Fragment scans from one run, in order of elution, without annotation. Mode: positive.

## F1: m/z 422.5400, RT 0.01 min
+ [<8%]: 132.0051; 134.9950; 287.9482; 289.9421; 311.9477; 317.9958; 373.9631
++ [8-33%]: 167.0218; 351.9571; 393.9735; 415.9721
+++ [>33%]: 131.0016; 149.0123

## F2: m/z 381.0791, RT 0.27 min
+ [<8%]: 129.0323; 165.0428; 171.0409; 248.8960
++ [8-33%]: 156.0370; 193.0555; 194.0712; 381.0796
+++ [>33%]: 202.0599

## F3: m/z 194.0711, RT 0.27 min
++ [8-33%]: 103.0301; 112.0384; 115.0227; 120.0184; 137.0286; 149.0282; 163.0447; 173.0302
+++ [>33%]: 101.0078; 119.0186; 131.0190; 133.0332; 139.0245; 143.0173; 145.0344; 157.0348; 161.0301; 175.0452

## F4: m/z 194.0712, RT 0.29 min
++ [8-33%]: 103.0302; 112.0364; 115.0225; 121.0414; 131.0193; 139.0242; 149.0297; 163.0455; 173.0299
+++ [>33%]: 101.0084; 119.0188; 133.0345; 137.0302; 143.0189; 145.0348; 157.0353; 161.0301; 175.0452

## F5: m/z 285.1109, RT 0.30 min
+ [<8%]: 111.0296; 130.0448
++ [8-33%]: 124.0372; 133.0420; 139.0423; 142.0480; 148.0476; 157.0355; 157.0515; 161.0292; 163.0526; 175.0447; 185.0657; 195.0712; 205.0561; 223.0662; 241.0768
+++ [>33%]: 194.0711

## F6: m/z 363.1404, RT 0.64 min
+ [<8%]: 113.0693; 158.9983; 173.0124; 177.0071; 202.0612; 209.0314; 219.0172; 232.1069; 255.0386; 276.0946
++ [8-33%]: 86.0356; 191.0221; 237.0285; 279.1183; 305.0951
+++ [>33%]: 260.1024; 278.1131; 304.0926

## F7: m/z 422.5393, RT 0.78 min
++ [8-33%]: 110.0723; 112.0878; 136.0738; 159.0784; 164.9812; 205.0671; 243.0392; 297.9902; 321.1069; 393.9702
+++ [>33%]: 131.0007; 149.0125; 167.0212

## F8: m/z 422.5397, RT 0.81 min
++ [8-33%]: 98.9758; 132.0065; 164.9867; 311.9523; 321.1033; 393.9660
+++ [>33%]: 131.0022; 149.0132; 167.0227; 243.0484

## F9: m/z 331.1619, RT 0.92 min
+ [<8%]: 90.9476; 130.0513; 131.0001; 159.0751; 165.9850; 167.0234; 168.9797; 190.9975; 283.0264
++ [8-33%]: 84.0830; 86.0971; 134.9724; 146.9739; 147.0458; 149.0131; 149.0596; 208.9908
+++ [>33%]: 164.9843

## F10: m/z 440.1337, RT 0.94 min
+ [<8%]: 108.0435; 122.0582; 124.0881; 136.0766; 156.0104; 254.0984; 259.0749; 288.0866; 321.1049
++ [8-33%]: 151.0563; 204.0437
+++ [>33%]: 150.0548

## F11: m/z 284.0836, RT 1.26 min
++ [8-33%]: 179.0237; 182.0518; 189.0424; 196.0491; 205.0379; 207.0534; 233.0317
+++ [>33%]: 112.0282; 113.0360; 121.0326; 122.0414; 135.0304; 143.0385; 161.0132; 161.0474; 179.0588; 209.0327; 223.0482

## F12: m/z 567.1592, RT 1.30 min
++ [8-33%]: 209.0336; 215.0230; 249.0658; 269.0533; 275.0428; 287.0804; 305.0320; 305.0884; 331.0707; 350.0873
+++ [>33%]: 231.0557; 233.0338; 251.0442; 293.0538; 329.0901; 347.1014; 349.0796; 391.0906

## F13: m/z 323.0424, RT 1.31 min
+ [<8%]: 131.0004; 134.9739; 150.9699; 162.9715; 165.9865; 176.9844; 187.0040; 231.0333; 263.0250
++ [8-33%]: 116.9629; 146.9736; 148.9892; 162.9896; 177.0209; 205.0161; 206.9962; 261.0418
+++ [>33%]: 164.9845

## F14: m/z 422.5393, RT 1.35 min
+ [<8%]: 112.9918; 269.9336
++ [8-33%]: 100.9911; 153.0064; 167.0208; 245.9353; 393.9731
+++ [>33%]: 131.0015; 149.0123

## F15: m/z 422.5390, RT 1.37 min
+ [<8%]: 415.9738
++ [8-33%]: 98.9754; 331.9511
+++ [>33%]: 131.0019; 149.0123; 167.0230

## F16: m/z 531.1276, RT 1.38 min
+ [<8%]: 99.0555; 116.0334; 146.0612; 160.0128; 179.0161; 196.0156; 207.0114; 236.0373; 237.0297; 297.0584; 383.0139
++ [8-33%]: 130.0490; 265.0349
+++ [>33%]: 145.0613; 195.0118; 264.0316

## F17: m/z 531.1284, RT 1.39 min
+ [<8%]: 76.0412; 146.0616; 192.9969; 194.0268; 196.0117; 207.0077; 208.0487; 265.0396; 365.0031
++ [8-33%]: 179.0167; 236.0365
+++ [>33%]: 145.0609; 195.0116; 264.0316

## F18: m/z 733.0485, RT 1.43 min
+ [<8%]: 645.0113
++ [8-33%]: 131.0012; 167.0235; 386.0213; 602.0302; 623.0282
+++ [>33%]: 149.0119; 377.0164; 622.0281; 644.0084

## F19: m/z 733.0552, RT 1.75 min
+ [<8%]: 115.0367; 376.7346; 397.0283; 645.0256; 730.1616
++ [8-33%]: 167.0213; 386.0180; 602.0230; 623.0286
+++ [>33%]: 131.0012; 149.0124; 377.0142; 622.0309; 644.0140

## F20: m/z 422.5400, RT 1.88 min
+ [<8%]: 98.9734; 173.0276; 177.0072; 413.9816
++ [8-33%]: 116.9870; 331.9662
+++ [>33%]: 131.0018; 149.0119; 167.0224

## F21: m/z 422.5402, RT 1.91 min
+ [<8%]: 112.9915; 287.9839; 415.9759
++ [8-33%]: 98.9765; 249.0726
+++ [>33%]: 131.0013; 149.0122; 167.0225

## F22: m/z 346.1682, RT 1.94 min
+ [<8%]: 105.0681; 129.1020; 131.0042; 149.0145; 166.0573
++ [8-33%]: 119.0499; 123.0819; 148.0486; 151.0752; 163.1128; 164.9823; 165.0531; 207.1376
+++ [>33%]: 121.1004; 147.0437

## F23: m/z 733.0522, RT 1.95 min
++ [8-33%]: 115.0369; 131.0015; 167.0231; 379.1047; 386.0150; 602.0190; 623.0260; 645.0231
+++ [>33%]: 149.0102; 377.0169; 622.0268; 644.0115

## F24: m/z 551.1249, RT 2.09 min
+ [<8%]: 135.0441; 145.0281; 231.0181; 249.0294; 273.0274; 393.0512; 405.0720
++ [8-33%]: 164.0423; 411.0607; 429.0717
+++ [>33%]: 163.0388

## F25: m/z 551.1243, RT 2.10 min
+ [<8%]: 135.0427; 145.0286; 249.0286; 273.0265; 405.0678
++ [8-33%]: 164.0413; 411.0592; 429.0712
+++ [>33%]: 163.0389

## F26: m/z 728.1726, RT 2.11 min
+ [<8%]: 164.0420; 374.0766; 375.1257; 585.1133
++ [8-33%]: 355.1033; 378.0878
+++ [>33%]: 163.0390; 377.0846

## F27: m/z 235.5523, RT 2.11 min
+ [<8%]: 136.0490; 152.9857; 164.0416; 170.9930; 179.0229; 201.0637; 203.0201; 213.0021
++ [8-33%]: 89.0377; 117.0333; 124.9909; 143.0019; 145.0300; 161.0115; 164.9839; 231.0194
+++ [>33%]: 135.0439; 163.0390

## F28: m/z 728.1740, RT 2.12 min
+ [<8%]: 164.0423; 355.1026; 374.0774; 375.1261; 429.0717; 585.1121
++ [8-33%]: 378.0874
+++ [>33%]: 163.0389; 377.0847

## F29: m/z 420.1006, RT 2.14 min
+ [<8%]: 203.0230; 213.0090; 231.0182; 249.0284; 255.0176; 267.0380; 341.0555; 411.0608
++ [8-33%]: 135.0444; 145.0279; 164.0420; 273.0266
+++ [>33%]: 163.0392

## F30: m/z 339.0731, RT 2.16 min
+ [<8%]: 98.9749; 164.9833; 215.0187
++ [8-33%]: 117.0342; 143.0023; 145.0286; 161.0136; 164.0393; 213.0067; 219.0186; 231.0171; 237.0097; 237.0284; 249.0287; 255.0195
+++ [>33%]: 135.0434; 163.0393; 273.0305

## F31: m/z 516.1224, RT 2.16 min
+ [<8%]: 127.0399; 145.0312; 213.0065; 231.0169; 249.0273; 255.0180; 317.0553; 341.0587; 393.0523; 412.0662; 430.0744; 447.0841
++ [8-33%]: 135.0446; 164.0415; 273.0270; 411.0612; 429.0728
+++ [>33%]: 163.0391

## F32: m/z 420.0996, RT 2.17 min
+ [<8%]: 117.0331; 130.9977; 149.0128; 161.0111; 165.0518; 231.0156; 237.0063; 249.0308; 255.0167; 267.0382; 393.0549; 405.0697
++ [8-33%]: 135.0429; 145.0278; 164.0417; 273.0294; 411.0613
+++ [>33%]: 163.0390

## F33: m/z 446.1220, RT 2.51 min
+ [<8%]: 166.0592; 207.0638; 242.0418; 318.0855
++ [8-33%]: 123.0438; 143.0267; 145.0616; 147.0447; 153.0600; 155.0801; 171.0210; 173.0288; 190.0377; 214.0536; 243.0442
+++ [>33%]: 165.0542; 189.0328; 317.1015

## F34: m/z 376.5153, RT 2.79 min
+ [<8%]: 200.0805; 359.1360
++ [8-33%]: 172.0871; 216.0770; 244.0896
+++ [>33%]: 243.0876

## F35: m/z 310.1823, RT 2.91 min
+ [<8%]: 211.1554; 217.1218; 305.1773
++ [8-33%]: 70.0662; 103.0532; 112.0876; 115.0858; 121.0826; 138.0653; 149.0128; 185.1021; 211.1195; 228.1047; 245.1288; 288.1539
+++ [>33%]: 120.0809; 287.1505; 304.1775

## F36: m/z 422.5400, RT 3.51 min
++ [8-33%]: 98.9767; 112.9918; 116.9848; 143.0955; 145.0511; 173.0629; 174.0611; 206.0903; 216.1225; 217.0846; 218.0895; 228.1216; 346.1558; 413.9798
+++ [>33%]: 131.0030; 149.0133; 167.0231; 202.1076

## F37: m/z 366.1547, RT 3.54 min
+ [<8%]: 129.0717; 143.0938; 147.1162; 164.0667; 272.1075; 285.1836
++ [8-33%]: 119.0478; 148.0471; 202.1089
+++ [>33%]: 147.0436

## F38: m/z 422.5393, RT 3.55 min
++ [8-33%]: 70.0663; 98.9775; 112.9937; 123.1159; 145.0518; 153.0067; 159.0659; 167.0228; 215.1175; 243.1488; 331.9550; 346.1487; 360.1638; 393.9697
+++ [>33%]: 131.0010; 143.0940; 149.0117; 202.1062

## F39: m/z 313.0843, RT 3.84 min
+ [<8%]: 145.0491; 154.0636; 157.0797; 159.0671; 173.0585; 216.1262
++ [8-33%]: 92.0505; 108.0442; 131.0020; 149.0117; 155.0684; 167.0237; 202.1074; 218.0235; 245.1032; 311.0827
+++ [>33%]: 156.0110; 156.0770

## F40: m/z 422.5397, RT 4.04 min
+ [<8%]: 82.9807; 100.9921; 123.0406; 151.0093; 207.0677; 245.9349; 318.9932; 377.0153; 415.9745
++ [8-33%]: 98.9759; 112.9907; 116.9851; 158.0963; 202.1069; 297.9845
+++ [>33%]: 131.0011; 149.0120; 167.0220

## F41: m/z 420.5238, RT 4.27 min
+ [<8%]: 125.9927; 151.0075; 185.0321; 202.1072; 276.1086; 373.9619; 377.0198
++ [8-33%]: 98.9744; 116.9856; 393.9746
+++ [>33%]: 131.0015; 149.0120; 167.0217

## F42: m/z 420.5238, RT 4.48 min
++ [8-33%]: 98.9741; 112.9889; 185.0347; 202.1092; 331.9546; 377.0129; 393.9743; 413.9796; 415.9764
+++ [>33%]: 131.0001; 149.0115; 167.0228

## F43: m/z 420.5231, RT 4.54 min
+ [<8%]: 98.9724; 223.0475; 393.9644
++ [8-33%]: 112.9918; 415.9760
+++ [>33%]: 131.0008; 149.0118; 167.0232

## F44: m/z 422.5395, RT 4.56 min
+ [<8%]: 116.9868; 169.0198; 331.9560; 395.9613; 413.9804
++ [8-33%]: 98.9759; 134.9963
+++ [>33%]: 131.0013; 149.0117; 167.0224

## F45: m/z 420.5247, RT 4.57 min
+ [<8%]: 134.9990; 290.1190
++ [8-33%]: 112.9891; 331.9561; 393.9715; 413.9790; 415.9752
+++ [>33%]: 131.0013; 149.0124; 167.0228

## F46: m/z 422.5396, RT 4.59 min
+ [<8%]: 58.9629; 132.0064; 223.0487; 289.9443; 291.9420; 331.9569; 352.9384; 393.9699
++ [8-33%]: 98.9747; 112.9905; 328.9975; 413.9726
+++ [>33%]: 131.0014; 149.0120; 167.0222

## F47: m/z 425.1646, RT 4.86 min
+ [<8%]: 98.9757; 100.9890; 256.1295
++ [8-33%]: 124.0860; 144.0807; 146.0947; 224.1063; 239.1263; 255.1235; 289.9421; 302.0864; 413.9817; 425.1656
+++ [>33%]: 131.0020; 149.0114; 167.0215; 238.1225; 254.1179

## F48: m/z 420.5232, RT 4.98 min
++ [8-33%]: 98.9771; 112.9904; 116.9874; 119.0028; 239.0438; 247.9335; 297.9838; 373.9655; 415.9772
+++ [>33%]: 131.0015; 149.0111; 167.0217

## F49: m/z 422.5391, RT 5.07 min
+ [<8%]: 98.9776; 124.0881; 150.0133; 185.0288; 195.1044; 247.9283; 254.1108; 295.0052; 331.9502; 351.9646; 393.9714
++ [8-33%]: 112.9925; 204.0448; 238.1208; 373.9673
+++ [>33%]: 131.0012; 149.0113; 167.0222

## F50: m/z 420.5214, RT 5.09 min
+ [<8%]: 306.9970; 413.9745
++ [8-33%]: 98.9742; 112.9900; 239.0438; 269.9362; 331.9507; 393.9654; 415.9686
+++ [>33%]: 131.0016; 149.0124; 167.0221

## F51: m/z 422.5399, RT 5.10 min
+ [<8%]: 133.0626; 134.9979; 245.9365; 413.9753
++ [8-33%]: 98.9751; 100.9914; 112.9918; 116.9893; 132.0050; 169.0235; 238.1283; 393.9645
+++ [>33%]: 131.0010; 149.0124; 167.0226

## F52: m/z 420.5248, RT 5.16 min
+ [<8%]: 116.9873; 257.0561; 289.9451; 415.9844
++ [8-33%]: 223.0478
+++ [>33%]: 131.0019; 149.0129; 167.0216

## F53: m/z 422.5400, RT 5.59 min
++ [8-33%]: 98.9754; 112.9914; 119.0002; 291.9342; 297.9887; 393.9717; 415.9683
+++ [>33%]: 131.0016; 149.0130; 167.0224

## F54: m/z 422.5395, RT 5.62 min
++ [8-33%]: 98.9744; 119.0015; 134.9989; 304.1595; 322.1686; 393.9666; 413.9786; 414.9601; 415.9731
+++ [>33%]: 112.9930; 131.0017; 149.0126; 167.0239

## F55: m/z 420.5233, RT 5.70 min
+ [<8%]: 223.0480
++ [8-33%]: 98.9754; 112.9932; 116.9832; 119.0038; 393.9693; 415.9771
+++ [>33%]: 131.0014; 149.0130; 167.0229

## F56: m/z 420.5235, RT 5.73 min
++ [8-33%]: 98.9751; 112.9915; 393.9665; 413.9790; 415.9768
+++ [>33%]: 131.0015; 149.0121; 167.0228

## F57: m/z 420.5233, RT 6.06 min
+ [<8%]: 132.0039; 333.9451
++ [8-33%]: 112.9926; 116.9823; 331.9524; 351.9599
+++ [>33%]: 131.0017; 149.0121; 167.0232

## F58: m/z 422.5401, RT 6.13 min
++ [8-33%]: 98.9743; 112.9890; 223.0474; 269.9320; 331.9589; 393.9633; 413.9815; 415.9765
+++ [>33%]: 131.0016; 149.0126; 167.0231

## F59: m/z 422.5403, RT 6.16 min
++ [8-33%]: 98.9763; 112.9932; 116.9851; 331.9483; 393.9630; 395.9653; 415.9699
+++ [>33%]: 131.0018; 149.0118; 167.0228

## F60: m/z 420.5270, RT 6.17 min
+ [<8%]: 98.9742
++ [8-33%]: 86.9779; 100.9916; 112.9899; 119.0014; 148.9843; 223.0502; 287.9475; 393.9680
+++ [>33%]: 131.0010; 149.0120; 167.0230

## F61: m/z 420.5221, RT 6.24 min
+ [<8%]: 169.0167; 246.9250
++ [8-33%]: 58.9614; 98.9752; 112.9900; 135.0010; 223.0460; 239.0446; 393.9714
+++ [>33%]: 131.0017; 149.0119; 167.0227

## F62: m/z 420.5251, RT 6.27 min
++ [8-33%]: 98.9747; 112.9880; 393.9787; 415.9690
+++ [>33%]: 131.0022; 149.0112; 167.0229

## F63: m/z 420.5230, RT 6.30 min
++ [8-33%]: 98.9734; 112.9903; 377.0178; 393.9676
+++ [>33%]: 131.0011; 149.0134; 167.0229

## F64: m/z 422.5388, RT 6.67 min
+ [<8%]: 100.9926; 135.0007
++ [8-33%]: 56.9682; 112.9915; 223.0480; 329.9543; 393.9735; 413.9790; 415.9687
+++ [>33%]: 131.0007; 149.0122; 167.0234

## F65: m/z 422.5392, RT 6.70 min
++ [8-33%]: 98.9763; 153.0065; 168.0247; 242.9924; 351.9549; 371.9649; 377.0158; 393.9688; 395.9501
+++ [>33%]: 131.0024; 149.0123; 167.0223

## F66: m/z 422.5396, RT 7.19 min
++ [8-33%]: 98.9748; 116.9847; 134.9981; 148.9772; 415.9733
+++ [>33%]: 131.0027; 149.0121; 167.0212

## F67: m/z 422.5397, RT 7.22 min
++ [8-33%]: 119.0034
+++ [>33%]: 131.0006; 149.0135; 167.0247

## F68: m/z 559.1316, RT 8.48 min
+ [<8%]: 225.0441; 226.0432
++ [8-33%]: 301.0603; 357.0702
+++ [>33%]: 559.1332

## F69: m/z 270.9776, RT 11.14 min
+ [<8%]: 254.2446
++ [8-33%]: 132.9867; 230.1380
+++ [>33%]: 135.0023

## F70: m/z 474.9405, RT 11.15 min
+ [<8%]: 90.9753; 227.0483
++ [8-33%]: 132.9860; 179.0295; 184.9803; 226.9544; 473.3409
+++ [>33%]: 135.0019

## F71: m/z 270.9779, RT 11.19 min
+ [<8%]: 148.0875; 230.1450
++ [8-33%]: 205.0664
+++ [>33%]: 135.0025

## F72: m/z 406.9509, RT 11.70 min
+ [<8%]: 136.0081; 158.9628
++ [8-33%]: 132.9867; 184.9812
+++ [>33%]: 135.0024

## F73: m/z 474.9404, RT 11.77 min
+ [<8%]: 129.9860; 132.9843; 227.0524; 270.9761
++ [8-33%]: 90.9780; 158.9644; 184.9789; 473.3385
+++ [>33%]: 135.0033

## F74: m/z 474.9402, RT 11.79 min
+ [<8%]: 90.9794; 202.9923; 227.0509
++ [8-33%]: 132.9869; 158.9644; 184.9791; 226.9528; 270.9798; 473.3505
+++ [>33%]: 135.0030

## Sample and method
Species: Malus domestica
Mass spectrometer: maXis
Study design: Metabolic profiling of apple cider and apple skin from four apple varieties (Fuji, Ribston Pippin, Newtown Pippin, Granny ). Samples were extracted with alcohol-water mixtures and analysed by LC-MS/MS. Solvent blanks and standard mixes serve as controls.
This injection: material: apple cider; strain: Newtown Pippin
